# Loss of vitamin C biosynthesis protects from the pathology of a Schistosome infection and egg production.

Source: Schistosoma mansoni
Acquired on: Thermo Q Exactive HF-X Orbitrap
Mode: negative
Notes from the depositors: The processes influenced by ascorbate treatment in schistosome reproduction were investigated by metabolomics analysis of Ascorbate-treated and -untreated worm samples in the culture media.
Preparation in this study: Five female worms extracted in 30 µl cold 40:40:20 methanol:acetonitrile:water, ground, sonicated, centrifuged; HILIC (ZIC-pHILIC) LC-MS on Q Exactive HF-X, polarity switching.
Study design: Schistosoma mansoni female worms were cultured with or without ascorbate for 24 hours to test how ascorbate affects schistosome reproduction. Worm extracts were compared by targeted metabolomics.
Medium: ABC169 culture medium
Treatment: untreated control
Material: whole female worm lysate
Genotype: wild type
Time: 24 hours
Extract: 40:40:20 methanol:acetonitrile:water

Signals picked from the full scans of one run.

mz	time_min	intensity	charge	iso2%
94.981	11.69	1.9e6	-	-
181.009	11.69	1.8e5	-	-
111.020	11.71	2.3e5	-	-
272.883	11.77	1.9e6	-	-
166.023	11.77	1.6e6	-	-
195.906	11.77	1.4e6	1	-
134.895	11.77	1.4e6	-	-
273.883	11.77	3.6e5	1	-
194.909	11.77	1.9e5	-	-
350.860	11.77	1.5e5	-	-
194.956	11.77	1.1e5	-	-
97.029	11.77	9.8e4	-	-
270.889	11.77	9.8e4	-	-
117.929	11.79	4.7e5	-	-
165.022	11.79	1.9e5	-	-
147.030	11.79	1.4e5	-	-
177.040	11.79	1.0e5	-	-
88.040	11.81	3.1e6	-	-
101.061	11.81	2.0e6	-	-
122.025	11.81	2.7e5	-	-
246.981	11.81	1.1e5	-	-
491.162	11.81	1.0e5	-	-
95.025	11.83	1.8e5	-	-
579.027	11.83	1.4e5	-	-
103.040	11.83	1.2e5	-	-
168.836	11.84	1.3e5	-	-
165.067	11.84	1.3e5	-	-
94.993	11.84	1.2e5	-	-
116.972	11.84	1.1e5	-	-
101.024	11.86	1.6e6	-	-
172.830	11.86	1.3e5	-	-
262.955	11.86	1.1e5	-	-
94.981	11.88	2.0e6	-	-
179.014	11.88	1.7e6	-	-
223.020	11.88	1.4e5	-	-
164.980	11.90	2.7e5	-	-
159.103	11.92	1.2e5	-	-
239.081	11.92	1.1e5	-	-
239.083	11.92	1.0e5	-	-
101.061	11.94	1.8e6	-	-
101.024	11.94	1.8e6	-	-
328.925	11.94	3.7e5	-	-
94.993	11.94	1.3e5	-	-
166.023	11.96	1.9e6	-	-
145.098	11.96	1.5e6	-	-
210.932	11.96	1.5e5	-	-
116.928	11.98	1.5e6	-	-
208.935	11.98	3.9e5	-	-
165.023	11.98	1.7e5	-	-
88.040	12.00	3.1e6	-	-
154.051	12.00	1.0e5	-	-
165.016	12.02	1.2e5	-	-
388.892	12.02	1.0e5	-	-
164.980	12.04	2.6e5	-	-
127.051	12.04	2.0e5	-	-
255.159	12.04	1.3e5	-	-
266.090	12.04	9.7e4	-	-
165.025	12.04	9.7e4	-	-
134.895	12.06	1.4e6	-	-
227.101	12.06	4.6e5	1	-
388.945	12.08	2.1e5	-	-
203.057	12.10	1.4e5	-	-
243.075	12.10	9.6e4	-	-
114.056	12.11	3.0e6	-	-
88.040	12.11	2.9e6	-	-
313.186	12.11	3.7e5	1	-
144.066	12.11	1.1e5	-	-
165.059	12.13	2.2e5	-	-
115.921	12.13	2.2e5	-	-
255.309	12.15	1.4e5	-	-
245.023	12.15	9.5e4	-	-
194.956	12.17	1.4e5	-	-
145.130	12.17	1.1e5	-	-
116.952	12.17	1.0e5	-	-
185.091	12.17	9.6e4	-	-
83.025	12.19	2.6e5	-	-
92.011	12.19	1.7e5	-	-
145.100	12.19	1.4e5	-	-
255.237	12.21	4.0e5	-	-
99.926	12.21	1.7e5	-	-
263.035	12.21	1.7e5	-	-
137.892	12.21	1.1e5	-	-
132.900	12.23	1.7e5	-	-
216.854	12.23	1.0e5	-	-
195.906	12.25	3.1e6	1	2
272.883	12.25	2.4e6	-	-
117.929	12.25	9.3e5	1	-
192.911	12.25	8.8e5	-	-
273.883	12.25	4.5e5	-	-
106.041	12.25	1.9e5	-	-
164.981	12.25	1.9e5	-	-
274.880	12.25	1.4e5	-	-
136.892	12.29	1.5e6	-	-
96.960	12.29	7.2e5	-	-
135.895	12.29	3.6e5	-	-
237.091	12.29	3.3e5	-	-
144.992	12.29	2.7e5	-	-
255.237	12.31	3.0e5	-	-
145.101	12.31	1.0e5	-	-
181.072	12.31	1.0e5	-	-
101.024	12.33	1.8e6	-	-
114.934	12.33	3.9e5	-	-
155.004	12.33	2.1e5	-	-
127.015	12.33	2.1e5	-	-
165.058	12.33	1.5e5	-	-
225.404	12.33	1.1e5	-	-
88.040	12.35	2.8e6	-	-
179.014	12.35	2.3e6	-	-
101.061	12.35	1.8e6	-	-
154.960	12.35	1.1e5	-	-
250.948	12.36	2.3e5	-	-
270.889	12.36	1.1e5	-	-
135.050	12.36	9.9e4	-	-
135.971	12.42	1.2e6	-	-
194.908	12.42	6.5e5	-	-
165.059	12.42	6.3e5	-	-
165.015	12.42	4.0e5	-	-
167.023	12.42	3.3e5	-	-
264.945	12.42	3.2e5	-	-
196.904	12.42	2.3e5	-	-
194.957	12.42	2.1e5	-	-
172.970	12.42	2.0e5	-	-
94.993	12.42	2.0e5	-	-
232.925	12.42	1.6e5	-	-
100.986	12.42	1.3e5	-	-
167.026	12.42	1.3e5	-	-
98.967	12.42	1.2e5	-	-
225.406	12.42	1.0e5	-	-
119.035	12.44	2.4e6	-	-
89.024	12.44	1.4e6	-	-
101.061	12.46	1.2e6	-	-
101.024	12.48	1.9e6	-	-
145.098	12.50	2.5e6	-	-
134.895	12.50	1.0e6	-	-
112.937	12.50	9.9e4	-	-
179.014	12.56	3.1e6	-	-
88.040	12.56	2.5e6	-	-
101.061	12.56	1.4e6	-	-
271.081	12.56	2.5e5	-	-
341.192	12.56	2.3e5	-	-
173.146	12.56	1.3e5	-	-
145.098	12.58	3.0e6	-	-
131.082	12.58	2.3e6	-	-
369.198	12.58	4.7e5	-	-
88.040	12.60	2.5e6	-	-
165.015	12.60	2.1e5	-	-
485.026	12.60	1.5e5	-	-
154.051	12.60	1.1e5	-	-
114.056	12.62	2.9e6	-	-
101.024	12.62	1.9e6	-	-
74.025	12.62	5.5e5	-	-
73.029	12.62	3.1e5	-	-
155.004	12.62	2.2e5	-	-
158.989	12.62	1.4e5	-	-
136.991	12.62	1.0e5	-	-
94.981	12.64	2.4e6	-	-
255.107	12.64	1.0e6	-	-
129.056	12.64	4.3e5	-	-
165.059	12.64	3.5e5	-	-
231.063	12.64	3.3e5	-	-
232.979	12.64	3.0e5	-	-
199.170	12.64	2.1e5	-	-
195.086	12.64	1.8e5	-	-
156.078	12.64	1.7e5	-	-
174.101	12.64	1.6e5	-	-
178.060	12.64	1.5e5	-	-
171.139	12.64	1.4e5	-	-
140.035	12.64	1.2e5	-	-
72.993	12.64	1.2e5	-	-
293.063	12.64	1.1e5	-	-
237.124	12.64	1.1e5	-	-
277.089	12.64	1.0e5	-	-
158.082	12.64	1.0e5	-	-
233.060	12.64	9.6e4	-	-
193.062	12.64	9.5e4	-	-
129.019	12.67	2.7e5	-	-
122.022	12.67	1.6e5	-	-
327.181	12.67	9.5e4	-	-
158.970	12.73	1.6e5	-	-
93.035	12.73	1.6e5	-	-
235.072	12.73	1.2e5	-	-
158.061	12.73	9.7e4	-	-
156.991	12.75	1.8e6	-	-
134.895	12.75	1.4e6	-	-
191.020	12.75	9.9e5	-	-
135.045	12.75	7.8e5	-	-
104.035	12.75	7.5e5	-	-
102.056	12.75	3.5e5	-	-
273.883	12.75	2.8e5	-	-
112.999	12.75	2.8e5	-	-
122.025	12.75	2.7e5	-	-
132.030	12.75	2.2e5	-	-
98.025	12.75	2.1e5	-	-
96.960	12.75	2.1e5	-	-
112.052	12.75	1.9e5	-	-
237.091	12.75	1.8e5	-	-
86.025	12.75	1.6e5	-	-
85.029	12.75	1.6e5	-	-
159.030	12.75	1.5e5	-	-
137.024	12.75	1.5e5	-	-
